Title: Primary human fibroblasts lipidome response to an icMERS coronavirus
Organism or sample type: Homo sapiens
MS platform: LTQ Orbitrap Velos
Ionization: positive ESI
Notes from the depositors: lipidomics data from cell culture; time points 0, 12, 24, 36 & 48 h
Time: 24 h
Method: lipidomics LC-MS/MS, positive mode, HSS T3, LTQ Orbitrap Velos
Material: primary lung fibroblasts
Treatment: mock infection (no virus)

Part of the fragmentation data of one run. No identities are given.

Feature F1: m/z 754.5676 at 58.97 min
mz,intensity
295.3092,2
361.3238,18
362.3231,26
363.2978,16
392.3497,75
393.3199,100
394.3181,54
613.6144,31
695.5832,12
735.6667,9
736.6674,29

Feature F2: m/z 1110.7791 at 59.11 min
mz,intensity
604.8632,14
605.7531,27
606.7496,28
622.7393,4
623.8746,5
624.8264,4
768.9481,9
786.7657,2
929.7811,5
930.9457,10
948.7924,11
1092.9442,100

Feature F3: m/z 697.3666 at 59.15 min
mz,intensity
305.2981,17
323.3264,100
340.0234,30
678.4644,4
680.2725,67

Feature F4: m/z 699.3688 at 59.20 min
mz,intensity
210.2088,3
305.3035,16
323.3542,100
324.3717,63
325.3588,52
340.0290,21
341.0461,13
341.9975,18
679.4180,2
680.7300,16
681.5620,63
682.4189,86

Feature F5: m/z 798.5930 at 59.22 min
mz,intensity
184.0181,17
614.6597,2
655.7266,9
656.7903,37
657.7238,100
738.6799,14
739.6579,11
755.6590,4

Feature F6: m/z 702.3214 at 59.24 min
mz,intensity
95.0852,3
97.1012,2
109.1009,2
121.1013,3
135.1171,3
184.0743,2
265.2530,3
266.2849,6
311.2587,17
313.2744,14
339.2898,100
364.2617,16
390.2787,2
392.2935,3
702.3221,20

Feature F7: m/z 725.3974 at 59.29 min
mz,intensity
164.0096,3
361.3300,22
362.3382,13
364.3128,61
365.3245,31
386.3527,9
414.4530,3
441.3976,4
459.4431,5
542.6133,3
578.7057,9
579.6834,3
583.5435,7
584.6465,4
599.7530,7
600.6599,100
601.6508,33
605.6453,13
627.6754,65
665.6495,3
666.6357,67
667.5287,3
669.6089,3
681.6312,82
682.6204,46
706.8268,8
707.7149,23
708.6959,5

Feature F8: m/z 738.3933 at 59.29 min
mz,intensity
95.0855,8
120.9662,22
125.0010,5
135.1166,5
146.9818,23
164.0088,15
184.0737,100
185.0771,33
186.0783,33
187.0809,7
208.9616,3
280.2994,5
293.2846,8
299.9242,4
315.9333,3
333.3987,4
361.2779,5
441.2357,5
471.4349,4
513.5767,4
605.0049,4
671.8853,4

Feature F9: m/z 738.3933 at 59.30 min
mz,intensity
184.1126,18
185.0250,13
186.1190,8
187.0185,3
264.2863,4
350.3862,3
361.3525,20
378.3536,100
400.4165,4
459.3880,8
551.7835,2
575.7993,6
582.6537,3
592.7926,3
597.6909,16
613.6860,16
614.7820,56
615.7297,2
640.6478,13
662.8274,2
663.5930,7
678.6334,5
679.7038,24
681.8682,2
695.0262,3
695.7761,79
703.7545,4
704.8938,2
720.2870,7
720.8967,17
721.7880,4

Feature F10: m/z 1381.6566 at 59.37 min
mz,intensity
117.0093,37
129.9157,35
132.8349,35
189.0895,41
213.1719,34
465.8573,44
585.1602,39
596.2752,50
651.0320,42
705.0586,38
811.7711,39
930.3202,40
1015.7553,100
1076.5179,34
1115.1443,40

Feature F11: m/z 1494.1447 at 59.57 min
mz,intensity
605.7029,54
606.6771,100
607.6807,37
718.8928,3
719.8066,4
733.7076,10
734.7867,31
746.6975,38
747.7013,47
748.6903,27
760.0328,3
760.8540,25
761.8109,3
762.7389,2
774.7496,8
775.8765,4
776.8383,4
1434.8793,3

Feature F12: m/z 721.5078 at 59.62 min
mz,intensity
95.0854,2
124.9999,2
184.0737,100
185.0772,20
186.0781,9
371.0472,59
580.5388,10

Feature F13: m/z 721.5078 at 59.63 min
mz,intensity
184.0008,48
184.9985,10
186.0177,4
371.1215,100
579.7332,10
580.6693,69
597.6370,3
704.7415,2

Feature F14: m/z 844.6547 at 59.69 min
mz,intensity
184.0574,11
659.7670,100
703.7800,5
784.7087,4
785.7435,24
786.8370,12
801.6914,6

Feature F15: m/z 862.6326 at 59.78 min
mz,intensity
183.9820,100
550.5386,2
677.7402,3
678.9747,2
679.6736,5
775.7604,3
802.5618,11
803.6642,25
844.9033,3

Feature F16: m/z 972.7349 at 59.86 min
mz,intensity
612.6906,2
630.7529,69
648.7320,12
792.7883,6
810.7939,6
954.8143,100
955.7137,2

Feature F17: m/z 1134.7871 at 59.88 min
mz,intensity
262.3087,2
566.7909,2
612.7717,5
630.7098,73
648.7238,11
792.8140,17
798.7678,2
810.7666,4
954.7632,21
970.9044,4
971.8591,54
972.8494,40
973.9620,7
1116.8618,100
1117.8505,3

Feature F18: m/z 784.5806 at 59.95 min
mz,intensity
184.0209,35
599.7139,2
600.6531,9
601.6336,4
643.7066,100
659.7781,2
723.6157,4
724.6159,46
725.6232,20
741.6271,5

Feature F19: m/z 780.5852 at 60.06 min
mz,intensity
264.2938,4
265.3191,3
387.3658,15
388.3754,26
389.3680,15
390.3627,20
391.4281,7
392.3880,62
393.3682,74
394.3607,35
598.7168,2
599.7390,10
600.7235,4
617.7566,3
639.6959,100
721.6355,10
761.6855,7
762.7192,20

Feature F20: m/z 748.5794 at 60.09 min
mz,intensity
184.0328,45
184.9968,3
605.6733,9
606.7437,20
607.6711,100

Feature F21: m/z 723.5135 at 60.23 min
mz,intensity
124.9999,6
146.9821,13
184.0738,100
185.0773,29
186.0781,16

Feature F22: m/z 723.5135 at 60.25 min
mz,intensity
183.9790,74
184.9648,26
185.9501,14
577.5939,7
598.6273,21
599.6304,100
600.6993,3
625.5690,4
664.5237,9
667.5869,3
678.6293,3
705.6517,6
706.5812,6

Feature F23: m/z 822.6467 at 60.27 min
mz,intensity
184.0193,29
184.9818,3
639.7575,7
681.7256,100
763.6522,31

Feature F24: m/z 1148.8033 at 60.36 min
mz,intensity
341.3674,23
368.3530,18
390.2483,6
418.0212,6
502.2853,38
512.5037,15
536.5521,6
542.5901,24
557.4989,14
588.3333,6
606.6215,6
644.6477,25
649.7307,11
661.7723,17
723.2706,7
744.6849,34
747.1514,16
768.6993,26
864.9399,7
889.1821,27
913.7895,11
958.9586,5
976.9808,22
984.9313,34
986.1074,18
987.0106,100
988.2585,26
1050.2787,29
1061.6193,13
1075.2570,5
1130.7124,22

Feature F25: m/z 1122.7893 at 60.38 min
mz,intensity
600.7557,5
618.7262,72
636.7323,5
780.8400,9
798.5716,5
942.8998,16
960.8787,16
1104.9999,100

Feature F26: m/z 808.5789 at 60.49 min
mz,intensity
146.9822,16
184.0738,100
264.2693,4
603.5358,9
624.5697,6
625.5151,27
748.5634,6
749.4993,15
749.6186,3
808.5796,11

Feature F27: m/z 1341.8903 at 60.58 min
mz,intensity
507.4835,12
530.2339,13
533.5479,10
568.9792,17
570.6909,13
632.7215,12
633.8561,65
714.2560,12
726.3161,12
747.7864,34
760.8834,35
766.7755,16
768.7185,12
774.7830,89
812.7250,12
835.7352,10
842.8488,14
855.9865,12
856.7536,13
873.7673,11
921.0902,10
956.9736,11
958.8356,97
985.1048,33
1016.3524,35
1033.7889,16
1038.1987,18
1121.1847,45
1138.5724,37
1140.0114,14
1179.9609,50
1183.2026,24
1214.4650,45
1234.2145,38
1296.3518,23
1324.2201,100

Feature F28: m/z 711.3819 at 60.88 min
mz,intensity
319.3617,26
336.0871,3
337.3652,100
340.0065,26
563.7861,3
564.6333,35
565.7443,9
585.7545,2
586.6636,24
587.6981,11
666.7039,4
691.8162,2
692.8540,6
694.2885,61

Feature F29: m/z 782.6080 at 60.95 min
mz,intensity
93.0699,2
95.0855,4
107.0857,2
109.1014,2
121.1014,3
135.1173,2
146.9823,31
184.0740,92
294.3163,4
295.3195,5
389.3066,52
390.3096,100
391.3126,69
392.2918,12
393.2968,17
394.2993,9
577.5202,15
578.5245,2
599.5015,35
600.5067,5
641.5942,4
723.4910,21
724.4946,4

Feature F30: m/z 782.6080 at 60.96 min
mz,intensity
184.0161,8
294.3071,2
295.3228,3
389.3806,25
390.3688,43
391.4005,25
392.3619,83
393.3326,100
394.3242,41
599.5807,16
641.7043,17
722.7448,16
723.5967,81
724.2880,2
763.7210,12
764.6855,23

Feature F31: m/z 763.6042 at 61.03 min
mz,intensity
184.0042,100
184.9889,12
294.3348,13
295.3219,4

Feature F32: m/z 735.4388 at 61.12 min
mz,intensity
184.0251,100
184.9817,21
186.0262,4
294.3685,4
322.0817,21
323.1371,7
362.4081,32
378.8222,4
380.4216,78
589.7225,10
590.7131,5
611.6495,12
612.8083,6
717.7358,5
718.8971,13
719.5291,24

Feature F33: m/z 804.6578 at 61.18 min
mz,intensity
385.3635,30
392.3652,3
420.4258,100
619.7415,4
662.7939,3
663.7277,5
680.7604,2
760.7395,21
761.7244,12
786.7600,13

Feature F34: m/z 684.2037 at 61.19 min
mz,intensity
147.0662,4
149.0452,32
167.0557,6
207.0330,6
221.0849,44
223.0640,7
225.0435,34
239.0955,18
266.9995,5
281.0516,16
285.0102,22
295.1035,3
299.0625,17
324.9864,3
341.0185,90
342.9979,2
355.0709,71
359.0292,100
400.9855,16
415.0375,4
418.9962,7
429.0894,45
475.0043,8
489.0558,3

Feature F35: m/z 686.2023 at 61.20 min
mz,intensity
147.0660,8
149.0451,57
151.0419,12
167.0555,12
207.0327,8
221.0847,64
222.0856,17
223.0804,23
225.0435,52
226.0430,18
227.0392,15
239.0953,26
281.0512,18
282.0526,9
283.0482,10
285.0100,28
286.0101,12
287.0066,18
299.0623,20
301.0602,11
341.0181,83
342.0186,49
343.0160,83
355.0706,66
356.0710,37
357.0682,74
359.0288,94
360.0294,59
361.0266,100
400.9851,11
401.9849,9
402.9828,20
429.0896,26
430.0903,19
431.0874,50
477.0010,11

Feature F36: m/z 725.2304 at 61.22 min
mz,intensity
179.1281,3
184.1431,4
185.1284,2
186.0718,6
361.3565,10
364.4128,29
365.3642,14
438.6628,3
510.5521,2
515.4021,3
577.6915,5
578.7567,3
579.7958,12
600.6566,40
601.6997,100
605.9580,5
627.7174,31
665.6307,3
666.6708,40
667.8442,3
669.6935,3
678.6915,2
681.6556,8
689.8019,2
706.8337,14
707.7274,13

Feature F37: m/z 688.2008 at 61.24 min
mz,intensity
149.0450,45
151.0414,21
221.0849,40
222.0854,20
223.0814,35
225.0436,31
226.0437,19
227.0395,25
239.0952,16
241.0919,15
283.0491,18
285.0105,14
287.0076,23
299.0639,10
301.0597,13
341.0180,35
342.0177,35
343.0159,97
344.0167,41
345.0136,39
355.0697,18
356.0706,24
357.0684,71
358.0681,31
359.0331,39
360.0296,36
361.0268,100
362.0274,47
363.0241,45
402.9827,16
404.9788,12
430.0913,12
431.0879,34
432.0876,22
433.0862,33
479.0017,13

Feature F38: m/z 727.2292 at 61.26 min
mz,intensity
163.9902,4
253.1578,4
298.7581,3
313.2747,5
388.3943,2
391.4574,2
414.3617,5
415.3810,12
419.1466,6
433.3458,2
445.2978,2
458.4219,4
475.8884,2
563.7271,8
581.7225,2
585.6980,4
586.6871,7
595.6703,3
601.7135,13
602.6739,23
603.6363,14
604.7197,2
606.8367,2
629.8564,12
642.3745,3
665.8474,4
667.4924,9
668.6532,11
669.6803,2
670.7024,4
682.7411,2
683.6247,100
684.6499,36
691.7459,3
708.5661,3
709.8104,19

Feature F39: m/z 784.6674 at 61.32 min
mz,intensity
125.0000,3
146.9820,31
184.0737,100
264.2688,10
579.5358,15
601.5178,17
725.5084,7

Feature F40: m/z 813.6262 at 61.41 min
mz,intensity
183.9827,100
184.9802,12
628.6869,3
629.6702,7
752.6990,7
753.6586,37
754.6288,10
794.7936,5
795.7574,5
